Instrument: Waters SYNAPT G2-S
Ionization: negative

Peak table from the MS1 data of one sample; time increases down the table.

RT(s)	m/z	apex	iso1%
191	379.211	1.6e3	-
191	262.111	1.5e3	-
191	689.132	1.5e3	-
191	307.139	1.3e3	-
191	408.163	1.3e3	-
191	382.189	1.1e3	-
191	306.137	1.0e3	-
191	735.101	9.9e2	-
191	253.071	5.9e2	-
191	547.143	5.5e2	-
191	162.023	4.5e2	-
191	465.101	4.3e2	-
191	429.176	4.2e2	-
191	411.127	3.9e2	-
192	248.092	3.3e3	-
192	358.149	2.8e3	-
192	403.194	1.7e3	18
192	431.190	1.4e3	-
192	171.103	1.3e3	-
192	489.137	4.7e2	-
192	164.071	4.1e2	-
192	405.175	4.0e2	-
192	199.134	3.4e2	-
193	439.158	2.3e3	-
193	308.152	1.9e3	-
193	365.180	1.5e3	-
193	467.081	1.4e3	-
193	402.183	1.0e3	-
193	695.169	8.4e2	-
193	418.206	7.7e2	-
193	389.142	7.5e2	-
193	481.095	6.8e2	-
193	339.053	6.4e2	-
193	273.170	5.6e2	-
193	521.129	5.4e2	-
193	383.130	5.0e2	-
193	334.131	4.2e2	-
193	229.017	3.9e2	-
193	261.133	3.3e2	-
194	158.061	4.4e3	-
194	195.114	2.9e3	-
194	303.095	2.5e3	-
194	324.014	1.9e3	-
194	217.144	1.9e3	-
194	403.158	1.2e3	-
194	508.219	1.1e3	-
194	142.066	1.1e3	-
194	417.210	9.7e2	-
194	558.133	8.5e2	-
194	453.173	5.8e2	-
194	375.164	5.1e2	-
194	362.086	4.8e2	-
194	179.036	3.6e2	-
195	401.061	4.0e3	-
195	359.169	2.0e3	-
195	240.123	1.7e3	14
195	239.102	1.1e3	-
195	329.120	3.1e2	-
195	185.119	3.0e2	-
196	271.154	4.2e3	16
196	607.125	2.1e3	29
196	597.122	1.5e3	-
196	463.085	1.5e3	-
196	503.116	1.5e3	-
196	565.022	1.3e3	-
196	193.035	7.6e2	-
196	705.092	7.1e2	-
196	563.007	6.5e2	-
196	561.052	4.3e2	-
196	544.999	4.0e2	-
196	483.032	4.0e2	-
196	696.175	4.0e2	-
196	357.081	3.9e2	-
196	523.143	3.7e2	-
196	167.071	3.6e2	-
196	441.086	3.3e2	-
196	410.222	3.2e2	-
197	433.111	4.5e3	29
197	267.029	3.6e3	19
197	541.025	2.0e3	25
197	435.220	1.9e3	-
197	467.055	1.2e3	32
197	531.077	1.1e3	-
197	333.155	8.8e2	-
197	301.165	7.3e2	-
197	475.085	6.4e2	-
197	375.162	4.4e2	-
198	258.134	1.4e3	-
198	278.139	1.3e3	-
198	365.016	1.3e3	-
198	363.163	6.2e2	-
198	325.090	3.8e2	-
198	447.219	3.6e2	-
198	278.879	3.3e2	-
198	255.123	3.0e2	-
200	359.132	3.1e3	18
200	407.191	9.0e2	-
200	186.113	7.0e2	-
200	267.125	5.7e2	-
200	180.912	5.3e2	-
